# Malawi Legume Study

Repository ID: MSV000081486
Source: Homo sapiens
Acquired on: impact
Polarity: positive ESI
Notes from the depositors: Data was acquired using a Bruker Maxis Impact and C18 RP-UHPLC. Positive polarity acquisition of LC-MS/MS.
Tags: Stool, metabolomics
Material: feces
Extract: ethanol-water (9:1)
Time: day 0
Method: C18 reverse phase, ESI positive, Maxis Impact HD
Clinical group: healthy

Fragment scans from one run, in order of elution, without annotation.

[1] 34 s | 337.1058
85.027 : 7
108.921 : 9
121.066 : 7
181.051 : 7
183.062 : 6
205.050 : 6
207.156 : 6
213.122 : 7
238.924 : 11
263.036 : 6
317.175 : 7
331.015 : 6
335.113 : 9
337.105 : 100

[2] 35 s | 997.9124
138.059 : 18
168.067 : 10
186.075 : 10
200.141 : 19
204.086 : 100
334.171 : 10
366.146 : 11
450.950 : 13
539.245 : 9
541.410 : 9
548.515 : 9
550.238 : 12
555.932 : 12
584.506 : 13

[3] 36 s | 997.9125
126.053 : 12
138.054 : 34
168.066 : 16
186.074 : 38
204.085 : 100
205.088 : 38
309.974 : 13
366.136 : 21
389.235 : 16
464.385 : 12
622.031 : 20
707.632 : 13
713.780 : 16
993.900 : 13

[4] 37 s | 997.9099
126.055 : 10
138.054 : 27
139.062 : 14
144.046 : 10
168.065 : 21
204.088 : 100
366.145 : 34
373.034 : 10
406.972 : 11
580.958 : 11
607.351 : 11
622.027 : 23
782.280 : 10
832.919 : 10

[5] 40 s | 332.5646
95.086 : 8
123.056 : 100
124.060 : 10
136.062 : 71
137.061 : 18
165.166 : 7
173.081 : 6
197.130 : 11
216.031 : 11
231.081 : 8
235.961 : 9
291.026 : 9
297.921 : 8
312.988 : 9

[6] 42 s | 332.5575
97.027 : 18
123.054 : 100
124.056 : 7
136.061 : 47
140.068 : 9
149.061 : 29
151.022 : 10
181.086 : 9
206.998 : 8
235.067 : 13
251.041 : 9
263.052 : 8
264.955 : 9
292.025 : 10

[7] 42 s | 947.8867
126.049 : 10
127.043 : 9
144.064 : 16
204.088 : 100
298.070 : 9
366.160 : 11
402.367 : 13
535.018 : 9
591.742 : 11
622.018 : 10
664.441 : 9
691.821 : 9
810.711 : 10
840.508 : 11

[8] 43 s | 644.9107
144.069 : 100
204.090 : 86
288.950 : 60
301.969 : 54
309.868 : 58
370.097 : 54
375.389 : 92
433.458 : 100
445.365 : 68
463.412 : 56
549.132 : 50
588.624 : 50
599.009 : 50
623.024 : 64

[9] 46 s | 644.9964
162.057 : 71
289.000 : 69
337.180 : 91
400.865 : 94
440.176 : 74
471.357 : 94
488.985 : 69
517.071 : 97
526.529 : 100
567.355 : 83
576.692 : 77
608.246 : 69
626.158 : 77
643.212 : 69

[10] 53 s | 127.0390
84.959 : 76
85.063 : 9
97.992 : 10
106.027 : 8
108.043 : 10
109.032 : 16
127.040 : 100

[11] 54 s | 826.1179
144.081 : 8
184.050 : 7
188.071 : 16
205.099 : 24
351.957 : 7
368.977 : 7
373.232 : 8
475.991 : 8
482.942 : 8
540.000 : 10
567.005 : 7
622.035 : 100
747.045 : 7
801.728 : 11

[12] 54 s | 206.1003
118.065 : 9
132.080 : 5
142.066 : 4
144.080 : 8
146.060 : 27
159.091 : 6
188.071 : 100
189.073 : 14

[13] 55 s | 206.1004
118.064 : 9
132.080 : 5
144.080 : 9
146.060 : 34
159.091 : 8
170.061 : 5
188.070 : 100
189.074 : 14

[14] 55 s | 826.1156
188.071 : 16
189.078 : 6
203.050 : 6
205.067 : 5
205.097 : 21
413.984 : 5
497.102 : 4
540.014 : 4
622.027 : 100
623.040 : 20
624.019 : 7
688.094 : 4
706.583 : 6
741.681 : 4

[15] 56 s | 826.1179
188.072 : 11
205.097 : 22
369.173 : 4
415.976 : 5
540.005 : 11
622.027 : 100
623.028 : 11

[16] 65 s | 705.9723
138.056 : 9
139.056 : 8
200.069 : 7
204.086 : 14
260.065 : 8
355.219 : 9
362.046 : 8
451.453 : 14
484.437 : 10
556.438 : 8
597.065 : 9
622.044 : 8
644.007 : 100
645.016 : 17

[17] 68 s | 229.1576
82.064 : 6
86.068 : 5
86.094 : 26
87.099 : 6
116.071 : 100
177.938 : 8
181.002 : 8
183.019 : 6
183.144 : 7
196.129 : 4
201.008 : 7
210.140 : 4
210.163 : 5
229.155 : 50

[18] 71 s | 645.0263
138.052 : 48
186.062 : 56
204.090 : 100
247.926 : 56
289.081 : 48
378.095 : 54
391.975 : 61
396.357 : 39
426.510 : 74
466.929 : 39
470.978 : 59
474.556 : 89
504.962 : 54
613.204 : 67

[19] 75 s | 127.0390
81.068 : 5
84.959 : 100
85.965 : 6
102.972 : 13
110.009 : 6
110.063 : 8
116.966 : 5
120.982 : 9
127.038 : 80

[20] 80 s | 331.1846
128.113 : 13
137.077 : 9
160.135 : 8
188.128 : 100
189.129 : 27
211.106 : 8
238.981 : 8
243.088 : 8
250.964 : 8
271.718 : 14
302.860 : 12
313.137 : 8
313.263 : 10
331.185 : 53

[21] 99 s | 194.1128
84.939 : 5
135.045 : 28
136.034 : 5
137.036 : 5
142.976 : 5
188.954 : 4
191.002 : 7
194.117 : 100

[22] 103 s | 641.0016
85.030 : 75
169.068 : 62
316.996 : 73
328.788 : 100
345.730 : 65
398.820 : 80
439.922 : 77
473.983 : 75
485.853 : 80
539.622 : 90
546.704 : 65
596.306 : 83
601.894 : 75
614.885 : 73

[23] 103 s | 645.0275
319.044 : 26
366.397 : 31
381.809 : 27
386.836 : 25
408.132 : 25
425.998 : 24
460.880 : 27
507.920 : 100
513.090 : 33
537.517 : 24
541.992 : 22
545.852 : 31
587.194 : 27
592.656 : 31

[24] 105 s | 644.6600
84.044 : 45
179.003 : 50
229.061 : 45
327.143 : 45
331.045 : 47
371.791 : 75
492.667 : 45
496.977 : 47
521.997 : 50
537.400 : 58
571.536 : 48
595.639 : 57
602.031 : 100
642.039 : 45

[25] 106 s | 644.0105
203.058 : 4
317.850 : 4
353.994 : 5
410.481 : 4
411.871 : 5
494.002 : 4
496.606 : 4
504.860 : 6
567.878 : 4
595.634 : 16
640.380 : 4
640.974 : 5
641.791 : 4
644.012 : 100

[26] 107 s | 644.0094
80.945 : 9
126.044 : 10
126.058 : 9
237.027 : 11
250.950 : 9
421.450 : 8
495.589 : 9
501.253 : 9
568.020 : 10
568.545 : 8
595.643 : 10
641.006 : 28
642.333 : 9
644.009 : 100

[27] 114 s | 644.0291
138.056 : 27
296.024 : 27
359.323 : 34
392.803 : 28
487.709 : 33
506.968 : 26
540.470 : 30
564.985 : 27
584.517 : 30
591.639 : 28
594.584 : 27
621.711 : 27
641.000 : 100
641.461 : 28

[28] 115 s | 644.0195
144.063 : 9
204.084 : 6
263.081 : 7
366.152 : 6
441.098 : 7
454.235 : 5
457.180 : 9
497.312 : 8
528.650 : 8
574.789 : 5
607.956 : 6
622.007 : 5
640.997 : 12
644.015 : 100

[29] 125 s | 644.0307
82.064 : 50
170.993 : 65
305.103 : 63
327.870 : 63
340.163 : 63
356.220 : 73
376.100 : 100
379.048 : 67
384.950 : 56
400.001 : 50
507.940 : 50
610.611 : 81
622.026 : 60
636.570 : 52

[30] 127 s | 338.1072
99.085 : 16
156.032 : 48
162.112 : 18
177.008 : 22
193.115 : 16
201.002 : 19
253.017 : 21
259.158 : 23
275.888 : 14
278.959 : 29
279.117 : 20
312.886 : 18
331.230 : 25
338.109 : 100

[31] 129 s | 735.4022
141.106 : 8
169.095 : 9
199.107 : 9
204.091 : 13
266.150 : 10
274.137 : 17
314.199 : 8
371.189 : 26
372.196 : 24
458.175 : 8
495.930 : 9
595.235 : 9
643.195 : 8
735.405 : 100

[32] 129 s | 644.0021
102.056 : 6
186.079 : 10
278.062 : 7
300.850 : 6
306.938 : 18
313.012 : 6
321.942 : 7
361.811 : 6
408.728 : 9
434.226 : 6
445.719 : 6
473.129 : 6
637.233 : 9
644.009 : 100

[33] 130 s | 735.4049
141.107 : 7
169.096 : 6
195.111 : 6
205.098 : 8
266.151 : 9
274.147 : 19
337.223 : 6
365.216 : 11
366.226 : 7
371.194 : 35
372.197 : 9
629.932 : 8
732.890 : 7
735.403 : 100

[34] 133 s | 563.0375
271.030 : 13
292.963 : 5
293.016 : 100
293.992 : 5
294.013 : 4
295.010 : 9
311.031 : 11
363.005 : 4
437.175 : 4

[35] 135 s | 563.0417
138.055 : 6
186.074 : 7
194.052 : 6
267.957 : 6
271.028 : 10
293.014 : 100
294.003 : 7
295.006 : 17
297.978 : 6
425.997 : 6
429.153 : 6
487.552 : 6
505.050 : 7
559.742 : 10

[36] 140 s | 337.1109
116.066 : 5
136.066 : 6
144.056 : 5
150.061 : 4
160.089 : 4
177.052 : 4
216.970 : 7
262.116 : 5
263.957 : 5
277.016 : 7
313.745 : 7
318.105 : 4
322.956 : 5
337.106 : 100

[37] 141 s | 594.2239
126.054 : 15
179.003 : 8
301.149 : 8
365.114 : 12
419.653 : 11
448.160 : 8
461.176 : 27
461.680 : 13
462.179 : 8
488.165 : 8
521.198 : 53
521.701 : 38
522.201 : 24
594.224 : 100

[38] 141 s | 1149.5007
144.065 : 11
155.083 : 12
204.085 : 25
245.118 : 11
246.113 : 14
342.167 : 100
343.167 : 18
399.176 : 18
500.235 : 16
800.357 : 33
1003.449 : 43
1004.440 : 36
1045.961 : 16
1149.486 : 92

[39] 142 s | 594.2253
126.054 : 14
208.073 : 8
336.104 : 9
419.660 : 12
456.658 : 8
457.186 : 12
461.178 : 18
512.187 : 8
512.684 : 13
513.200 : 10
520.714 : 11
521.199 : 64
521.697 : 50
594.227 : 100

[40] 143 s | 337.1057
110.073 : 5
197.137 : 5
217.121 : 7
218.070 : 5
260.990 : 5
278.085 : 4
293.942 : 7
303.737 : 5
311.158 : 6
313.203 : 5
315.150 : 6
321.222 : 5
335.151 : 10
337.105 : 100

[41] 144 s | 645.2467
114.054 : 43
151.124 : 53
203.098 : 76
204.070 : 47
418.930 : 45
456.058 : 52
461.175 : 45
469.555 : 57
498.662 : 47
591.171 : 64
594.740 : 59
613.418 : 47
630.281 : 57
645.247 : 100

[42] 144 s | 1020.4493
138.053 : 8
168.072 : 8
204.084 : 34
213.122 : 43
246.101 : 9
256.087 : 10
262.010 : 9
301.125 : 13
459.201 : 10
504.209 : 19
671.327 : 10
746.301 : 8
874.407 : 17
1020.450 : 100

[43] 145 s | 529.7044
126.057 : 13
130.065 : 21
234.007 : 11
274.031 : 10
364.742 : 13
366.896 : 11
388.149 : 12
396.654 : 19
434.657 : 12
456.677 : 86
457.175 : 38
457.675 : 15
491.759 : 11
529.707 : 100

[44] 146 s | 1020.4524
159.092 : 7
213.124 : 30
256.126 : 7
270.137 : 7
273.131 : 8
301.133 : 7
371.189 : 9
424.157 : 5
441.183 : 6
504.210 : 10
671.312 : 22
874.393 : 15
875.402 : 15
1020.453 : 100

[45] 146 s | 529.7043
181.103 : 9
208.005 : 9
282.046 : 8
326.675 : 10
348.127 : 9
352.131 : 10
388.138 : 16
396.655 : 10
447.677 : 9
456.675 : 100
457.165 : 14
457.687 : 25
513.256 : 8
529.709 : 72

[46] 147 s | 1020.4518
168.064 : 22
204.086 : 40
213.123 : 95
214.126 : 19
270.145 : 21
273.137 : 17
366.150 : 18
371.183 : 21
605.258 : 23
671.326 : 37
672.322 : 18
874.388 : 17
875.395 : 19
1020.451 : 100

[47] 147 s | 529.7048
183.097 : 10
204.087 : 12
288.083 : 12
299.106 : 12
337.162 : 12
373.760 : 10
404.068 : 11
425.120 : 12
452.755 : 10
456.681 : 53
457.175 : 36
457.682 : 21
458.197 : 10
529.704 : 100

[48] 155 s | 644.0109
226.958 : 8
243.067 : 8
284.054 : 7
371.148 : 9
389.753 : 8
448.041 : 7
509.700 : 13
510.209 : 15
545.051 : 10
569.725 : 12
570.738 : 10
640.995 : 8
641.431 : 9
644.007 : 100

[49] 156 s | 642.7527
204.087 : 24
308.024 : 23
421.154 : 20
460.168 : 18
486.350 : 21
520.173 : 21
521.157 : 20
565.616 : 19
569.728 : 46
622.004 : 29
639.661 : 26
640.370 : 26
641.006 : 43
642.753 : 100

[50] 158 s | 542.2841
143.118 : 10
147.042 : 24
153.077 : 10
206.120 : 19
277.202 : 13
290.329 : 13
356.035 : 9
380.949 : 9
396.246 : 17
398.475 : 10
405.093 : 9
454.098 : 10
473.030 : 10
542.289 : 100

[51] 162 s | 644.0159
127.061 : 9
213.131 : 25
375.362 : 9
416.155 : 11
425.903 : 10
438.178 : 9
455.997 : 11
478.373 : 10
520.614 : 9
526.571 : 10
548.109 : 11
569.156 : 10
623.658 : 9
644.007 : 100

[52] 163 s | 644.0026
261.941 : 13
444.361 : 8
447.231 : 8
490.491 : 10
527.646 : 9
529.475 : 10
563.837 : 11
568.320 : 10
573.787 : 9
594.982 : 11
622.815 : 9
641.004 : 13
641.770 : 10
644.012 : 100

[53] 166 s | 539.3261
100.074 : 8
147.042 : 23
150.091 : 8
171.156 : 9
186.994 : 8
207.124 : 11
276.066 : 8
277.200 : 23
309.959 : 10
373.187 : 8
443.090 : 8
458.502 : 8
531.303 : 13
539.324 : 100

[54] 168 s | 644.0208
159.081 : 7
244.134 : 6
368.208 : 7
372.076 : 7
386.943 : 10
496.030 : 8
537.999 : 10
569.733 : 8
602.021 : 9
603.015 : 7
636.236 : 7
640.335 : 8
642.393 : 11
644.015 : 100

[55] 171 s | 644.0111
126.054 : 8
284.879 : 6
296.149 : 8
329.069 : 7
379.905 : 10
435.974 : 7
443.313 : 6
456.743 : 7
476.689 : 7
490.190 : 6
501.397 : 6
580.229 : 6
641.341 : 7
644.013 : 100

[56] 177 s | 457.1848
197.132 : 12
292.001 : 14
314.089 : 39
314.162 : 10
330.198 : 10
332.099 : 100
333.100 : 27
391.881 : 9
397.231 : 9
397.917 : 9
416.167 : 9
440.253 : 9
444.125 : 9
457.187 : 26

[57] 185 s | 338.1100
82.066 : 67
140.070 : 32
151.019 : 32
195.019 : 33
197.107 : 33
212.024 : 35
223.112 : 35
232.979 : 39
243.044 : 37
260.271 : 39
267.068 : 37
305.084 : 39
310.964 : 37
338.106 : 100

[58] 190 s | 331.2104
85.027 : 6
129.057 : 5
149.058 : 8
160.074 : 4
172.142 : 4
253.098 : 4
275.033 : 5
287.263 : 5
306.026 : 4
309.009 : 6
311.178 : 6
329.153 : 5
329.198 : 16
331.209 : 100

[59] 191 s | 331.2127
81.069 : 8
99.985 : 9
105.033 : 10
144.076 : 7
153.121 : 8
202.990 : 8
215.992 : 8
216.107 : 10
221.007 : 7
229.997 : 8
281.072 : 12
323.085 : 10
329.192 : 13
331.210 : 100

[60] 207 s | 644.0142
201.050 : 9
237.076 : 9
309.946 : 8
400.880 : 9
420.500 : 8
445.948 : 8
498.866 : 8
533.339 : 9
549.275 : 9
595.506 : 8
607.318 : 8
619.017 : 11
641.998 : 8
644.009 : 100
